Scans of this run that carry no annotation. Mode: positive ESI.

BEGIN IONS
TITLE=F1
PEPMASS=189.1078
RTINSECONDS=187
97.0980 22
107.0890 14
108.0939 11
125.0952 33
135.0799 12
143.1022 5
171.1005 100
172.0994 13
189.1118 40
END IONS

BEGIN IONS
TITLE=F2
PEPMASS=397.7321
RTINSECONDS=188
114.0915 23
133.0839 24
142.0886 5
147.0252 26
177.1105 35
181.9209 6
183.0647 19
186.1109 26
208.0900 17
211.0934 100
250.0375 22
281.1778 23
306.1931 29
321.0606 30
327.0561 19
331.1749 18
331.2125 13
336.1776 32
380.2357 16
382.7366 19
395.2561 16
397.7362 26
END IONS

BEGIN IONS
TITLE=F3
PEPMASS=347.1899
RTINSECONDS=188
80.0553 57
107.0654 41
147.0995 30
177.1105 100
201.0891 32
201.1117 44
205.0833 31
211.0977 53
212.9322 25
223.1500 32
227.0610 39
258.1809 28
277.9040 27
280.1160 13
283.1676 23
287.1032 28
288.0985 12
293.0500 29
305.0935 22
308.0744 31
308.1985 28
316.1185 21
END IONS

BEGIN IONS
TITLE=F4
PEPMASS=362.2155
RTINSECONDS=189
89.0576 56
90.0619 10
102.0639 14
133.0829 100
155.0938 12
158.0858 9
175.1037 7
177.1071 59
193.0493 60
194.0497 19
199.1219 22
221.1106 9
221.1424 19
222.1459 9
225.1039 12
251.1523 8
262.0421 9
263.1883 9
275.1559 12
285.1763 7
318.1688 7
343.1450 17
END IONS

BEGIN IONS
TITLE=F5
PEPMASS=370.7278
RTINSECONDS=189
87.0422 26
89.0575 57
124.0872 19
125.0860 16
133.0858 100
147.0993 15
157.0846 9
175.0954 9
177.1099 66
207.1151 19
218.1448 13
221.1397 64
239.1476 12
243.0532 14
243.1469 26
265.1612 26
268.1768 10
269.1651 12
276.1832 11
327.1977 25
340.1924 15
362.2195 34
END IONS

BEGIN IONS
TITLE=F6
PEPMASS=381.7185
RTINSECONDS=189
89.0571 67
89.0743 11
90.0602 12
103.0400 11
118.0907 13
133.0852 100
166.0827 26
177.1075 16
196.1350 10
212.0284 10
235.0577 14
240.1157 19
252.1674 12
254.1434 16
274.1815 14
276.1449 13
283.1744 13
361.1539 10
362.2228 14
362.7191 51
363.2199 20
373.2140 93
END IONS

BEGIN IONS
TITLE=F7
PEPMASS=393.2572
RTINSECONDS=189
89.0603 96
131.0715 53
149.0208 19
175.0945 33
177.1139 76
211.0933 32
257.0705 33
272.0354 10
311.1560 34
313.0992 19
314.8734 30
325.0919 31
347.1894 29
353.2771 25
364.6971 51
375.1814 18
390.4395 20
390.8169 10
391.1898 100
391.2666 45
391.6860 83
END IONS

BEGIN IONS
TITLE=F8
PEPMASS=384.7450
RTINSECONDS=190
89.0565 52
103.0366 61
133.0830 36
203.1044 52
222.8294 45
228.1247 46
239.1478 100
245.1200 41
251.1569 40
257.0155 51
269.1757 36
285.1883 56
287.1749 58
319.1852 37
324.2785 45
339.2516 56
342.0511 38
353.2172 46
367.2013 38
373.2277 62
373.7043 56
382.2218 57
END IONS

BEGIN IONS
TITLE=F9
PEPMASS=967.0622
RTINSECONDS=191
226.1039 4
248.9122 3
320.0152 3
321.9288 2
342.9124 2
350.9735 3
361.9084 3
429.9484 3
442.9008 2
565.9639 6
578.9991 3
593.2838 3
618.8799 3
633.7307 3
677.9717 8
789.9761 11
791.0140 2
906.5462 3
922.0098 100
922.1509 7
923.0157 21
924.0085 3
END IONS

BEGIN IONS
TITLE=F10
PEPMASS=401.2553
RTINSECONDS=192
89.0594 37
89.0844 8
125.0041 8
131.0656 10
133.0842 85
144.0771 9
146.0958 10
177.1108 69
199.1252 23
221.1388 30
232.1251 14
262.1170 9
265.1643 28
283.1686 11
362.2155 11
383.2693 25
384.2346 100
384.7265 16
385.2274 13
392.7463 49
395.2235 19
395.7315 17
END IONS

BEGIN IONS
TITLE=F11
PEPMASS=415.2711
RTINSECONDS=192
113.0630 33
133.0809 48
156.0964 100
220.0878 19
228.1182 35
235.0817 48
243.0287 25
255.9940 55
300.9901 36
310.1915 44
341.3394 14
350.2085 34
353.2239 20
354.2311 27
373.0081 46
407.2664 33
413.2784 45
END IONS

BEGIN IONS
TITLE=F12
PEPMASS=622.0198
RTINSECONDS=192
203.0933 80
212.9111 72
216.8708 65
256.9331 73
258.1212 54
284.9332 73
290.9249 75
292.9266 56
331.0070 70
339.1042 50
353.9818 56
385.1032 52
411.0644 55
419.1216 53
434.2527 84
457.9868 74
475.9978 51
476.9913 66
515.7675 57
517.9185 66
540.0110 100
540.0437 58
END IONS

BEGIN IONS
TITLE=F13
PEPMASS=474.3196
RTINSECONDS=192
103.0713 31
117.0501 32
177.1096 31
249.1255 27
265.1289 35
323.7116 15
355.1098 27
361.0295 24
381.2481 42
399.2601 47
404.0940 44
445.7369 32
457.3011 100
458.2942 70
459.2367 11
459.2682 30
460.2615 10
461.1417 29
472.1852 39
472.2520 33
472.2926 39
474.3193 61
END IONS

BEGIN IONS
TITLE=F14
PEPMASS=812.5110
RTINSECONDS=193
133.0899 50
242.1053 42
300.1461 31
377.1352 63
389.2243 43
395.2785 44
410.7144 73
444.9287 64
540.2068 37
543.9686 40
588.7523 38
617.8314 39
696.3698 60
717.2060 43
728.0453 51
735.1220 43
767.4607 65
767.5261 66
773.9770 65
783.1865 55
794.4708 34
801.3862 100
END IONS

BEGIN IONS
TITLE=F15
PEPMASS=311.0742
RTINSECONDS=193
93.0568 9
156.0043 12
170.0555 79
193.0537 14
200.0121 15
218.0231 100
219.0270 21
236.0268 19
247.1684 10
268.1074 11
280.0600 12
292.7326 11
309.1363 15
309.1772 14
END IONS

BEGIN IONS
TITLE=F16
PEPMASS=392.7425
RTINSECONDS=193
80.0516 23
89.0585 71
103.0369 16
103.0723 23
111.0700 23
130.0852 19
133.0841 100
147.0669 18
152.0636 25
155.0965 23
162.0909 32
175.0945 50
177.1112 40
178.1107 45
201.1100 19
203.1359 19
219.1225 19
221.1313 15
256.1648 14
265.1642 19
283.1787 16
391.2210 16
END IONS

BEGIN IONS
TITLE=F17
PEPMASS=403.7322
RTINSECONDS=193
89.0570 67
103.0351 38
103.0730 68
133.0836 72
134.0929 31
177.1136 48
186.0743 32
193.0538 100
207.1267 31
236.1124 33
237.0699 46
253.0668 30
276.1581 37
283.1709 29
326.2306 35
362.2139 29
373.7281 30
384.7440 34
385.2428 44
387.1629 41
393.7579 43
395.7219 30
END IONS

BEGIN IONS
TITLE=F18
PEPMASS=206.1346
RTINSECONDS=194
104.0817 11
143.1079 8
164.0277 7
187.1161 7
188.1235 7
206.1374 100
END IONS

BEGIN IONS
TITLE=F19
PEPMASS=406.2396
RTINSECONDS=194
89.0587 48
90.0658 9
102.0669 23
133.0851 99
134.0867 10
146.0911 14
151.0919 6
155.0956 8
177.1097 39
178.1122 8
190.1138 6
193.0474 100
194.0521 18
199.1215 6
200.1219 7
221.1350 15
237.0703 11
243.1502 13
281.1012 12
387.1633 19
388.1695 10
404.1861 10
END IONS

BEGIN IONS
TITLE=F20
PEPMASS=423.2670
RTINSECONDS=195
89.0597 36
102.0650 26
110.0692 10
133.0841 97
159.0971 10
166.0823 10
177.1115 48
177.1615 13
178.1195 12
239.1447 11
243.1467 10
265.1647 27
306.1440 9
309.1950 15
353.2208 13
360.2472 10
406.2471 100
406.7478 24
414.7587 37
415.2574 10
417.2378 72
417.7403 42
END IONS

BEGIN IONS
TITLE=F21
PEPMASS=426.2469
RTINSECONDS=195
89.0579 58
99.0475 10
122.0605 9
124.0703 10
133.0841 100
166.0942 9
175.0939 22
177.1094 17
185.1074 8
188.1063 10
210.1143 12
221.1335 19
232.1312 8
254.1328 8
265.1602 9
373.2071 8
375.1997 8
385.2339 11
391.1089 8
417.2372 59
417.7373 25
419.2232 10
END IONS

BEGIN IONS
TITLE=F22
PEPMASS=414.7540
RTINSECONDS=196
80.0539 11
89.0581 70
103.0396 20
131.0657 17
133.0841 100
144.0658 17
161.0818 12
177.1132 94
188.0985 12
199.1259 17
221.1410 61
223.1556 15
228.1223 50
232.1283 15
265.1640 35
327.1994 29
397.2370 34
398.2401 14
406.2434 22
406.7401 20
407.2456 18
413.2006 15
END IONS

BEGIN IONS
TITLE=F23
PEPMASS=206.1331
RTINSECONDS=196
102.0511 6
170.1224 18
188.1255 41
197.8560 1
201.9484 7
206.1358 100
END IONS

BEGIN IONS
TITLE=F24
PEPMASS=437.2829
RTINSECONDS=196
132.9204 33
133.0846 34
134.0890 19
175.0945 22
177.1145 71
210.1170 34
251.1189 25
266.1626 24
274.1073 29
279.1389 20
283.1736 18
333.1048 22
342.1653 23
362.0196 22
371.2207 25
383.1550 23
398.8826 32
416.9992 24
428.7719 29
435.2053 47
435.2516 28
435.7185 100
END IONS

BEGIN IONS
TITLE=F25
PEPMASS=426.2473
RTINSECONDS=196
89.0578 50
103.0795 25
133.0836 100
144.0723 43
151.0637 35
166.0891 26
178.1130 20
191.0955 29
203.0707 21
221.1462 22
235.1244 32
237.1250 23
241.1427 21
282.1541 33
296.1980 22
372.1339 21
384.7422 25
415.7819 33
417.2385 88
418.2371 29
424.1229 21
424.2150 27
END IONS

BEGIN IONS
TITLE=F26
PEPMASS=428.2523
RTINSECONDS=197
87.0433 7
89.0575 66
124.0791 6
133.0851 100
134.0877 8
177.1098 75
199.1181 15
200.1257 4
205.1429 5
210.1086 5
212.1268 4
221.1375 5
222.1437 8
235.1165 4
245.1595 5
265.1645 14
309.1882 11
321.0385 4
327.1949 5
384.2315 4
412.2053 5
421.7458 4
END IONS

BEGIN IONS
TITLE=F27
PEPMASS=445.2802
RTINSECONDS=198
89.0573 41
102.0669 22
124.0788 12
133.0842 100
151.1238 10
177.1111 82
188.1024 18
221.1353 25
243.1439 22
261.1270 11
287.1757 14
397.2383 11
406.2425 13
427.2847 58
428.2591 41
428.7596 34
436.7738 52
437.2831 26
439.2499 49
439.7575 17
443.2329 11
443.7239 10
END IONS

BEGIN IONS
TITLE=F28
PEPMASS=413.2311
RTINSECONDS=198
89.0551 60
101.0625 36
103.0379 25
103.0720 21
121.0820 22
129.0532 24
133.0835 70
155.0961 23
163.1091 29
175.0940 22
177.0909 34
190.1097 27
205.1112 23
215.0686 30
227.1139 21
228.1207 27
229.1523 21
232.1315 23
235.1186 33
272.1595 28
309.1863 28
397.2479 100
END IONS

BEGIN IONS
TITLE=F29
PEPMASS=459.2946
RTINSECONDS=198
87.0469 26
130.0830 24
133.0840 100
147.0511 25
177.1085 53
221.0443 25
221.1150 26
221.1366 28
259.1260 21
265.1586 25
283.1768 21
309.1984 41
347.1406 21
351.1927 25
354.2435 17
406.7451 18
419.0279 30
437.2644 25
441.2615 21
443.2961 21
450.6884 18
450.8048 58
END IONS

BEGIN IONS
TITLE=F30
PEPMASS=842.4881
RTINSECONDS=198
186.0864 16
228.1121 35
277.1352 18
292.1852 31
318.1697 15
323.0003 44
351.1979 18
367.0897 24
448.9765 16
462.9200 15
482.8445 19
487.2947 26
549.1152 19
556.0085 17
622.9846 20
656.8148 21
734.1133 24
761.6147 18
782.4052 20
782.7395 17
805.0433 15
842.4955 100
END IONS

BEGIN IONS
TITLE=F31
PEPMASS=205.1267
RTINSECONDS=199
76.0713 3
80.9461 2
84.0442 5
121.0246 2
131.0260 2
158.0031 3
178.1197 18
186.1148 2
205.1298 100
END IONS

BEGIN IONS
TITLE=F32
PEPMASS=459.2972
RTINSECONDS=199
89.0587 26
103.0349 20
133.0893 20
147.0542 17
169.0840 16
175.0910 19
177.1154 20
195.1391 17
199.1315 20
205.0526 19
207.1033 18
215.0886 22
217.9561 20
253.8470 24
341.1227 19
385.2332 18
406.7478 23
420.1037 21
440.1857 16
450.7955 25
457.2321 100
457.7257 47
END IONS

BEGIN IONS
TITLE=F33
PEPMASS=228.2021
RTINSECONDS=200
149.0536 5
156.1363 20
183.1482 100
204.0172 7
228.2047 16
END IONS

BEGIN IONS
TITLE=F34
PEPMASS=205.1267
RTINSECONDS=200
102.0542 4
116.9702 4
160.8982 4
161.1354 7
170.1145 4
178.1284 5
179.1247 9
188.1251 5
188.9943 9
189.0439 8
205.1299 100
END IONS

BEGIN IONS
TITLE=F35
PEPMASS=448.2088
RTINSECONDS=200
89.0584 66
111.0685 8
131.0719 7
133.0836 75
149.0222 8
175.1009 8
177.1111 70
178.1132 8
193.0481 100
194.0513 11
199.1281 17
221.1383 11
237.0743 44
243.1463 12
265.1614 13
281.0967 8
283.1705 8
325.1283 8
428.2990 9
431.1895 45
432.1906 10
448.2114 12
END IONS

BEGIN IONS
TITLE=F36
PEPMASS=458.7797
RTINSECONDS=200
87.0409 10
89.0575 74
102.0639 9
111.0706 8
131.0703 10
133.0844 100
161.1154 10
164.1036 8
177.1110 81
199.1244 8
203.1239 8
208.1392 9
221.1369 64
243.1506 21
265.1648 42
266.1660 12
371.2328 10
397.2418 11
450.2751 22
450.7777 14
457.2519 18
458.7858 40
END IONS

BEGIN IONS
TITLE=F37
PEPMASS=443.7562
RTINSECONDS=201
87.0415 21
90.0609 19
103.0346 29
103.0760 27
122.0921 21
133.1006 17
147.0982 19
194.1428 20
198.8543 14
235.1180 16
253.1555 16
280.1833 22
281.1931 15
293.1909 51
296.1891 17
297.8407 18
322.2238 19
353.2142 15
367.1933 15
421.2761 23
427.2854 100
428.2944 21
END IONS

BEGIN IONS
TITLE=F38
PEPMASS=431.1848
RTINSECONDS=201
133.0829 25
147.1016 30
193.0453 100
194.0510 30
228.1210 71
229.1257 28
235.0916 31
237.0747 86
256.2298 18
261.1266 34
263.0582 19
281.8641 30
298.0867 28
308.2101 19
325.1221 39
330.8898 19
338.2281 31
369.0887 19
415.2626 23
416.2368 32
429.2209 19
431.1860 25
END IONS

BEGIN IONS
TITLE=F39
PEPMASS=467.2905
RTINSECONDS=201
89.0579 49
117.0943 10
133.0846 100
144.0746 16
155.0970 19
175.0968 12
177.1093 64
178.1148 11
210.1116 18
221.1320 32
243.1510 25
265.1623 11
353.2188 15
417.2546 12
450.2761 48
450.7759 17
458.7889 69
459.2926 37
459.7875 20
461.2651 35
461.7684 13
465.2516 12
END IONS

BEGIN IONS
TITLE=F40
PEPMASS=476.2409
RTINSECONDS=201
133.0868 25
135.0874 29
138.0278 33
175.0677 31
264.1808 17
294.1889 15
349.1170 20
353.2145 13
365.1098 24
391.2352 38
419.1448 13
431.1761 13
439.2452 12
443.2732 37
455.0991 40
460.9720 18
461.9753 4
469.2629 30
469.7614 22
473.2628 100
473.7574 46
476.2480 78
END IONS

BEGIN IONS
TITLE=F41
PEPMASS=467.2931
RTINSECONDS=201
89.0569 38
131.0694 9
133.0839 100
135.0965 8
176.0965 9
177.1113 52
210.1188 14
221.1375 19
232.1373 10
243.1461 8
318.2078 8
397.2346 10
441.2723 11
450.2719 52
450.7753 24
458.7914 46
459.2950 18
459.7892 11
461.2610 48
461.7634 9
464.2474 8
465.2519 9
END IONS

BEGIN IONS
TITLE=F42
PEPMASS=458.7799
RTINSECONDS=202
87.0476 10
89.0578 40
90.0620 11
101.0550 12
103.0335 10
133.0849 100
155.1026 11
175.0990 23
177.1106 58
178.1169 9
181.0985 12
199.1292 13
205.1058 9
221.0317 12
221.1353 21
228.1214 10
239.1442 22
276.1570 10
283.1758 15
441.2754 16
449.1181 11
457.2433 23
END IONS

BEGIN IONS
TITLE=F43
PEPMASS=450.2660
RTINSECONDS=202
89.0572 70
133.0853 100
155.0935 15
168.1066 15
177.1113 44
193.0510 21
198.1271 10
221.1381 61
237.0766 12
243.1465 22
284.1829 14
292.0441 12
353.6945 11
360.0144 12
379.1352 11
389.1932 12
394.2414 11
403.2378 10
420.7554 11
431.1950 14
440.2025 12
441.9965 17
END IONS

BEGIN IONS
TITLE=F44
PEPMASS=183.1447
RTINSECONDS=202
123.0760 14
138.9892 11
141.9557 45
156.1375 100
159.9437 17
159.9662 31
183.1484 71
END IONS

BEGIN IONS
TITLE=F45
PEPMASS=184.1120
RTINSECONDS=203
96.0122 12
97.0477 12
97.9663 19
115.0615 3
139.1159 12
141.9561 26
143.0860 28
144.0958 32
156.1367 20
157.1552 16
159.9611 9
161.0974 100
165.0475 11
184.1120 60
END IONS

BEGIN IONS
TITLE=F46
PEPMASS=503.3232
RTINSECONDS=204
89.0589 48
117.0882 47
133.0854 33
177.1072 39
178.1114 37
221.1417 41
224.1558 30
248.1503 45
249.0308 28
263.1466 93
285.1728 41
309.7011 36
353.2137 28
354.2379 38
397.2401 27
451.2854 34
482.7794 35
487.2981 31
494.8158 100
495.3191 31
501.1120 40
503.3222 65
END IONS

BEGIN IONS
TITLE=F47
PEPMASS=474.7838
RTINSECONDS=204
89.0575 60
103.0366 27
133.0857 100
134.0902 27
155.0966 15
166.0885 9
177.1095 72
178.1117 11
191.1257 17
193.0473 60
221.1425 17
237.0693 26
239.1428 13
243.1491 24
254.1604 8
265.1618 15
296.0317 10
370.1395 8
439.1695 9
465.7784 14
472.2691 11
473.2808 14
END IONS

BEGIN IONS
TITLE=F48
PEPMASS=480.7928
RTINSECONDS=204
87.0443 16
89.0572 65
105.0413 11
117.9951 11
133.0848 100
134.0909 14
159.0872 10
175.1018 15
177.1098 81
188.1009 11
199.1228 12
212.0406 9
215.0591 9
221.1374 60
223.1503 9
232.1278 22
307.1595 10
309.1920 13
345.1457 12
352.1235 9
472.2836 12
479.2446 17
END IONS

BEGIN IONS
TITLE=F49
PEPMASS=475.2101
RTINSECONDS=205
88.9908 10
89.0575 27
102.0653 14
103.0379 20
113.9688 9
129.1032 12
131.0663 9
133.0858 52
149.0224 15
177.1107 11
193.0490 100
237.0749 35
237.1029 12
238.0794 15
281.0963 9
297.1082 10
363.1292 9
381.9724 10
420.2435 11
457.7549 9
459.7448 9
475.2112 9
END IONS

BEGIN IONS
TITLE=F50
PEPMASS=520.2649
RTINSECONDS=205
86.0910 76
87.0417 69
89.0603 80
96.0549 63
149.0969 100
161.1275 69
193.0397 53
196.1549 59
208.0936 59
237.0721 81
320.0955 61
341.1537 87
394.2096 59
461.8539 64
475.2159 78
476.8156 71
491.2532 68
502.2345 73
513.7957 77
517.3856 74
518.2801 67
518.3466 71
END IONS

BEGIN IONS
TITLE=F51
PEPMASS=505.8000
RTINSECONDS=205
88.0457 12
89.0562 50
91.0714 16
112.9066 13
133.0860 100
147.1003 12
177.1091 80
225.0846 19
229.1347 12
232.1265 21
243.1567 13
261.1294 19
265.1552 27
274.1777 13
317.1810 13
369.1706 12
397.2522 12
429.0736 11
441.2707 11
495.8189 18
496.2980 12
502.8230 21
END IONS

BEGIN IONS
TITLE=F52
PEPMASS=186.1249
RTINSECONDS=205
99.0541 18
101.9676 7
105.0649 9
114.9540 11
125.0705 15
127.0944 13
142.0838 16
142.1558 11
158.1148 15
163.1139 100
164.1103 13
181.1252 24
184.1137 8
186.1274 60
END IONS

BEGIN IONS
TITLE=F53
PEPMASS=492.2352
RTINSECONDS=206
89.0569 28
90.0627 5
117.0893 9
131.0711 13
133.0840 100
155.0974 9
161.1202 5
177.1127 63
193.0497 19
208.1226 5
221.1383 19
228.1183 5
237.0771 9
243.1622 5
244.1533 5
265.1649 20
309.1841 6
327.1938 5
396.2701 5
397.2451 10
475.2175 24
476.2333 5
END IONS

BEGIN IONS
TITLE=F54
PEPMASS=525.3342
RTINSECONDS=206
89.0599 68
131.0732 51
133.0861 94
150.0767 51
173.0789 55
178.1104 84
221.1412 53
222.1406 48
249.1134 46
265.1635 100
269.1142 55
283.1491 58
306.6696 74
318.1765 55
353.2163 98
371.1303 42
400.7010 42
443.2979 50
505.2987 55
516.8231 96
522.3475 42
523.2684 88
END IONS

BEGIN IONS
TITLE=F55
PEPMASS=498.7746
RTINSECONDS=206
80.9530 20
89.0563 12
103.0368 24
124.0792 19
134.0862 21
163.0929 13
176.0954 12
190.1086 12
221.1342 16
235.1291 20
251.0524 11
253.1647 17
261.1245 14
295.1758 18
298.1773 21
323.1778 12
350.0290 13
433.2444 13
480.3155 15
490.2665 18
491.2801 19
497.1939 100
END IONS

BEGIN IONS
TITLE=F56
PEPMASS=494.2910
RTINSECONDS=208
89.0582 15
103.0354 24
133.0851 100
134.0829 14
135.0190 12
152.0479 14
156.0092 17
177.1100 50
191.0867 12
193.0480 30
235.1177 12
237.0779 18
238.0812 11
310.1875 13
331.1342 12
333.0548 18
352.1786 20
407.0240 16
433.2049 22
465.7133 13
475.2097 14
488.2770 13
END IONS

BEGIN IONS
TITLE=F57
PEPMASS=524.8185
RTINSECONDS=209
89.0569 75
103.0358 10
104.0430 12
131.0645 10
133.0853 100
134.0879 34
144.0733 17
146.0917 11
177.1100 57
178.1151 16
210.1159 12
221.1351 19
222.1361 10
240.1508 12
253.1300 13
376.7293 10
423.0823 11
456.0112 10
468.1494 13
476.1759 9
516.3214 20
523.2687 28
END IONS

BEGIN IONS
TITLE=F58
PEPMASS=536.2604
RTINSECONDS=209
89.0570 39
102.0637 10
103.0351 12
133.0833 77
144.0764 18
177.1094 57
193.0473 100
194.0571 13
221.1352 25
228.1253 11
237.0746 87
238.0788 24
243.1514 17
281.0945 14
325.1284 17
333.0597 55
519.2416 56
520.2520 30
524.8194 24
527.3134 37
527.8184 11
533.3787 10
END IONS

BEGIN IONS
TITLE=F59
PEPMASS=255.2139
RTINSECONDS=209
85.0625 39
98.0990 40
123.1198 100
154.1687 77
196.0895 27
209.1525 14
END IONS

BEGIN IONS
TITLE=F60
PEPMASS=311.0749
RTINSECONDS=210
92.0460 16
109.0562 16
113.1279 18
149.0740 12
156.0091 66
156.0563 13
156.0757 100
156.1749 10
173.0560 15
185.1283 17
195.0259 10
195.1201 13
203.9421 8
207.1317 18
233.1790 9
233.9585 12
241.1937 8
245.0986 44
249.1561 7
275.2049 13
292.0991 10
293.1330 15
END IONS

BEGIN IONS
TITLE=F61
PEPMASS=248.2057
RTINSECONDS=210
98.1082 6
107.0868 4
121.1007 7
123.1158 41
124.1178 12
171.0761 7
187.0886 5
208.0903 4
231.1328 4
248.2097 100
END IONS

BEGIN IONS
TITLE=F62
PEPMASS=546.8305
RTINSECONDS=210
89.0587 35
133.0857 100
134.0909 15
155.1029 8
177.1086 53
188.1045 12
193.0491 11
199.1234 31
221.1348 23
243.1493 17
296.1889 8
342.1924 7
353.2182 7
386.2096 7
397.2499 11
441.2603 10
481.4159 7
502.8158 7
512.7455 7
538.3290 14
545.2816 20
546.8351 32
END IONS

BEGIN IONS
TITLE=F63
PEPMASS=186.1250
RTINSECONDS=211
103.0564 16
123.1174 15
127.0906 21
135.0824 22
143.9956 9
145.0996 23
145.1228 16
153.0536 37
163.1156 61
164.1201 16
169.1238 7
186.1287 100
END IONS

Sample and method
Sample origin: Homo sapiens
Instrument: maXis
Preparation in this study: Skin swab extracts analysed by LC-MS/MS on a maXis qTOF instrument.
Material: skin swab extract
Study: skin swabs
Keywords: skin swabs, lesions
